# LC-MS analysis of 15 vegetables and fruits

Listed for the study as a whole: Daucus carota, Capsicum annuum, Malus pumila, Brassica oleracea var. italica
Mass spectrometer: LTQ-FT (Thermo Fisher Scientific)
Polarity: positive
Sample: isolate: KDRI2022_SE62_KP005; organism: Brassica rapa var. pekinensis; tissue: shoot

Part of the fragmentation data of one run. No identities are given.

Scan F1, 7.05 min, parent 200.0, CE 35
large (40-100%): 158.8. small (0-10%): 181.9.

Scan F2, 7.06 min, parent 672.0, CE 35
large (40-100%): 625.7	653.4	654.6	657.3	671.6. medium (10-40%): 555.0	592.0	600.6	632.9	650.7	652.5.

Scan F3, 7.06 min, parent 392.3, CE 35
large (40-100%): 149.0	149.9. medium (10-40%): 167.0	262.2	278.9	279.9	347.1	349.3	350.8	374.4. small (0-10%): 167.9	260.3	333.3	375.3.

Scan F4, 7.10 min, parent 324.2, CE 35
large (40-100%): 268.1.

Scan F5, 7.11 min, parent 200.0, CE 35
large (40-100%): 158.9. small (0-10%): 182.0.

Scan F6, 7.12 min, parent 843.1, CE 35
large (40-100%): 339.3	796.9	843.3. medium (10-40%): 760.8	788.1.

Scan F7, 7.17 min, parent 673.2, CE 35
large (40-100%): 574.8	671.5. medium (10-40%): 593.8	645.3.

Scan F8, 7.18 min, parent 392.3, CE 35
large (40-100%): 148.8	150.0	280.0. medium (10-40%): 167.0	278.8	374.1	386.0. small (0-10%): 159.1	176.0	347.0	351.0	356.1	375.2.

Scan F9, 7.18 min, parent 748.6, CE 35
large (40-100%): 697.3	710.5. medium (10-40%): 636.7	685.3.

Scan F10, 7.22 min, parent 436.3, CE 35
large (40-100%): 391.0. small (0-10%): 149.0	390.3.

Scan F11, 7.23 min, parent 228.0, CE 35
large (40-100%): 186.9. small (0-10%): 182.0	210.1.

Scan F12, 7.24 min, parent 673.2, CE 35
large (40-100%): 636.8	638.0	650.3. medium (10-40%): 324.0	385.0	584.1	600.6	629.4	631.9	652.8	654.4	655.4	658.5	673.4.

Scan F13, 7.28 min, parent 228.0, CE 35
large (40-100%): 186.8. small (0-10%): 210.1.

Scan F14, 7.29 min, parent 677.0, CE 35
large (40-100%): 597.5	614.5	618.9	635.8. medium (10-40%): 622.6	653.8	658.1.

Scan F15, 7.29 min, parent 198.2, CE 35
large (40-100%): 68.9	82.9	95.0	96.9	106.9	121.0. medium (10-40%): 80.8	85.9	92.9	100.0	110.9	113.9	157.0	180.1.

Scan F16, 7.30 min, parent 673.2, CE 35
large (40-100%): 254.0	512.6	595.0	631.9	638.0	654.7. medium (10-40%): 419.9	568.9	627.3	628.7	657.9	668.7.

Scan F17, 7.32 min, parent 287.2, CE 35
large (40-100%): 225.0	269.0. medium (10-40%): 191.2	198.9	222.8	231.3	240.9	243.0	244.2	245.8	251.3	259.0	265.9	270.2.

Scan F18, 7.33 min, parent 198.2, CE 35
large (40-100%): 68.9	80.9	82.8	92.9	94.9	97.0	106.9	113.8	121.0	180.1. medium (10-40%): 100.0	110.9	128.1	156.1.

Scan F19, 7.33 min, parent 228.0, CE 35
large (40-100%): 186.9. small (0-10%): 210.1.

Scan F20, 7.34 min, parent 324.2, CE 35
large (40-100%): 269.1. medium (10-40%): 268.3.

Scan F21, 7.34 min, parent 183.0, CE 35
large (40-100%): 141.8.

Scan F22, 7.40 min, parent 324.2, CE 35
large (40-100%): 269.1. medium (10-40%): 268.1.

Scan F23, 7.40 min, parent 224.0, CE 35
large (40-100%): 182.9	208.0. medium (10-40%): 178.1	206.0	207.0. small (0-10%): 176.1	200.7.

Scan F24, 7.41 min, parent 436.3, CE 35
large (40-100%): 392.1. medium (10-40%): 391.1. small (0-10%): 274.2.

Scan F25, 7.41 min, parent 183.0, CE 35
large (40-100%): 141.8.

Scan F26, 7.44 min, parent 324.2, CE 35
large (40-100%): 268.1.

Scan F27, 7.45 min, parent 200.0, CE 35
large (40-100%): 158.9. small (0-10%): 182.0.

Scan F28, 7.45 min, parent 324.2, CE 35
large (40-100%): 269.2. medium (10-40%): 268.2. small (0-10%): 307.2.

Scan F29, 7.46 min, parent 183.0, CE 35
large (40-100%): 141.9.

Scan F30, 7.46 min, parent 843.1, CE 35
large (40-100%): 725.0	796.7	799.0	819.9. medium (10-40%): 757.4	781.5	824.7.

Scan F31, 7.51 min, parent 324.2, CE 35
large (40-100%): 268.1.

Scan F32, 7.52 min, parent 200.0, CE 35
large (40-100%): 158.8. small (0-10%): 181.9.

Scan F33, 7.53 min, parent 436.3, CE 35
large (40-100%): 392.0. medium (10-40%): 391.4. small (0-10%): 278.9	396.0	418.8.

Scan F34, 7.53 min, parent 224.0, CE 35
large (40-100%): 182.8	208.0. medium (10-40%): 206.1	207.0. small (0-10%): 177.9	196.1	201.0	209.9	223.7.

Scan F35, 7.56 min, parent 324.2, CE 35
large (40-100%): 268.1.

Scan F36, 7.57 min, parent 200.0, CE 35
large (40-100%): 158.9. small (0-10%): 181.9.

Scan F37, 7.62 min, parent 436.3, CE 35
large (40-100%): 391.0.

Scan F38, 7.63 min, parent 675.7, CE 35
large (40-100%): 657.4	658.4. medium (10-40%): 632.6	639.8	675.7.

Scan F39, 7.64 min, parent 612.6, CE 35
large (40-100%): 281.3	355.2	357.3	454.1	458.5	576.0	594.5	612.4. medium (10-40%): 221.1	268.3	457.1	572.7	581.6	596.2.

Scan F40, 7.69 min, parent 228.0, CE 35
large (40-100%): 186.8. small (0-10%): 210.0.

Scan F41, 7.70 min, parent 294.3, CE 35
large (40-100%): 249.1. small (0-10%): 252.8	276.0.

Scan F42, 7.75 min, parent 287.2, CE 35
large (40-100%): 148.9	199.1	245.9	269.1. medium (10-40%): 111.0	137.0	177.2	186.9	206.8	224.8	227.0	229.3	243.4	245.1.

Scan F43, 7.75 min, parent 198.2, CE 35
large (40-100%): 80.8	82.9	92.9	94.8	96.8	106.9	111.0	121.0. medium (10-40%): 68.9	99.9	114.0	124.9	128.0	180.0.

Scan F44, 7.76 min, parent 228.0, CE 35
large (40-100%): 186.8. small (0-10%): 209.9.

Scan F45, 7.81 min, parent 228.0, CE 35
large (40-100%): 186.8. small (0-10%): 182.0.

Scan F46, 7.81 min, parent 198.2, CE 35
large (40-100%): 68.9	80.9	82.9	92.8	94.9	97.0	107.0	110.9	121.0. medium (10-40%): 99.8	113.9	128.0	156.9	180.0.

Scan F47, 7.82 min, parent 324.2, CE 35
large (40-100%): 269.2. medium (10-40%): 268.1.

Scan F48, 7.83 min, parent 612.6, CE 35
large (40-100%): 574.7. medium (10-40%): 281.1	283.0	534.7	550.9	554.9	567.7	586.7.

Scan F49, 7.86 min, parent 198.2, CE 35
large (40-100%): 68.9	80.8	82.9	92.9	96.9	107.0	110.9	121.0. medium (10-40%): 94.9	100.0	114.0	124.9	127.9	180.1.

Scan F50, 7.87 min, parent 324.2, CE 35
large (40-100%): 268.2	269.1.

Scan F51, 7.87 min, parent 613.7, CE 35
large (40-100%): 282.4	373.4	469.2	484.3. medium (10-40%): 329.2	503.4	575.5	596.1.

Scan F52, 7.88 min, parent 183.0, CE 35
large (40-100%): 141.8.

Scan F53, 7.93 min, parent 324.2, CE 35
large (40-100%): 268.1.

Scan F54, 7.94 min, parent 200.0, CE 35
large (40-100%): 158.9. small (0-10%): 182.1.

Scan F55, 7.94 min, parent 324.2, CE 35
large (40-100%): 269.2. medium (10-40%): 268.1.

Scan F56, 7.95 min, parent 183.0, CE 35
large (40-100%): 141.8.

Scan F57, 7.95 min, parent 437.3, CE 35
large (40-100%): 392.0. medium (10-40%): 391.1. small (0-10%): 149.1	396.0	420.0.

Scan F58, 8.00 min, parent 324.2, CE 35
large (40-100%): 268.1.

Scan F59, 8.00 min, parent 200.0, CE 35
large (40-100%): 158.8. small (0-10%): 181.9.

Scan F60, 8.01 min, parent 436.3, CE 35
large (40-100%): 392.1. medium (10-40%): 391.0. small (0-10%): 261.0	395.8	401.1.

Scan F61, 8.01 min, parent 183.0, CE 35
large (40-100%): 141.8.

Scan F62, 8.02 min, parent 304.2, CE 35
large (40-100%): 262.8	263.9	286.3. medium (10-40%): 243.9	246.0	258.1	258.9	276.6	280.7	287.1. small (0-10%): 169.2	184.1	207.9	275.2.

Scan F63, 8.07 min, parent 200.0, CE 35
large (40-100%): 158.8. small (0-10%): 182.0.

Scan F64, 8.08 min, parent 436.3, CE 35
large (40-100%): 392.1. medium (10-40%): 391.0. small (0-10%): 420.0.

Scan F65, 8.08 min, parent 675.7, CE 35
large (40-100%): 562.5	605.6	647.2	656.9	658.8. medium (10-40%): 574.3	595.4	657.8.

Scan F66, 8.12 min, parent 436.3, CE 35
large (40-100%): 391.0.

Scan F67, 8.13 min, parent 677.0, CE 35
large (40-100%): 629.1	658.6	676.6. medium (10-40%): 617.7	630.7.

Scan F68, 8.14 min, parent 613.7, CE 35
large (40-100%): 479.9	530.9	561.1	578.9	597.3. medium (10-40%): 271.3	296.8	525.7	561.8	598.2.

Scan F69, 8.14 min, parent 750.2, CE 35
large (40-100%): 556.0	596.9	624.0	713.9	729.4	732.1. medium (10-40%): 719.5	740.9.

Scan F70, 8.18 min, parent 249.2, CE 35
large (40-100%): 172.9. medium (10-40%): 114.8	116.9	230.9. small (0-10%): 100.8	174.8.

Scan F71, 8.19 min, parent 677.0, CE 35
large (40-100%): 579.6	613.7	622.6	660.4. medium (10-40%): 457.2	647.3	677.2.

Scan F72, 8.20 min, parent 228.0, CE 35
large (40-100%): 186.8. small (0-10%): 182.1	210.2.

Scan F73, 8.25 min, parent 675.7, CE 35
large (40-100%): 675.3. medium (10-40%): 542.9	544.3	576.0	586.2	644.5	655.0	657.2. small (0-10%): 632.3	658.8.

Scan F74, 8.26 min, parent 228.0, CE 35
large (40-100%): 186.9. small (0-10%): 210.0.

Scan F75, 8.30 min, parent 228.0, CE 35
large (40-100%): 186.9. small (0-10%): 210.1.

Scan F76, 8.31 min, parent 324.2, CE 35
large (40-100%): 269.2. medium (10-40%): 268.2.

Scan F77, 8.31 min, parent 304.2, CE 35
large (40-100%): 262.9	286.2	286.9. medium (10-40%): 258.9	263.9	280.7	295.2. small (0-10%): 219.0	232.2	258.2	268.5	274.2	277.0	292.6.

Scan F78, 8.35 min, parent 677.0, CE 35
large (40-100%): 551.2	587.8	610.5	638.7	661.8. medium (10-40%): 621.0	636.0	637.9.

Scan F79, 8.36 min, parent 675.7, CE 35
large (40-100%): 351.9	585.1	586.0	657.5	660.1. medium (10-40%): 595.8	629.2	674.1.

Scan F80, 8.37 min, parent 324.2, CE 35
large (40-100%): 268.2	269.1. small (0-10%): 307.1.

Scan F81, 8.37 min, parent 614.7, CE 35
large (40-100%): 529.9	570.5	596.3	597.6	614.6. medium (10-40%): 210.2	269.0	568.9.

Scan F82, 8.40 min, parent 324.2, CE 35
large (40-100%): 268.1.

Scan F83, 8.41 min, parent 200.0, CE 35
large (40-100%): 158.8. small (0-10%): 181.9.

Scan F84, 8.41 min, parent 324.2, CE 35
large (40-100%): 269.2. medium (10-40%): 268.1.

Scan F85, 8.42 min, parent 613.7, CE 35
large (40-100%): 524.4	535.3	549.0	569.9	575.0	584.6	613.7. medium (10-40%): 570.8.

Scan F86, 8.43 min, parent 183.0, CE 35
large (40-100%): 141.9.

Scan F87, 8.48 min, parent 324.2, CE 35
large (40-100%): 268.1.

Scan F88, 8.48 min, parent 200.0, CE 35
large (40-100%): 158.9. medium (10-40%): 182.0.

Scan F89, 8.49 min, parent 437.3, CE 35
large (40-100%): 391.4	392.1. small (0-10%): 148.8	278.9	395.7	418.9	437.3.

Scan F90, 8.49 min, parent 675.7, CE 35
large (40-100%): 658.3. medium (10-40%): 515.4	531.5	548.8	600.4	601.5	629.6	655.8.

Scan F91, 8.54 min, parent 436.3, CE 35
large (40-100%): 390.9. small (0-10%): 149.0.
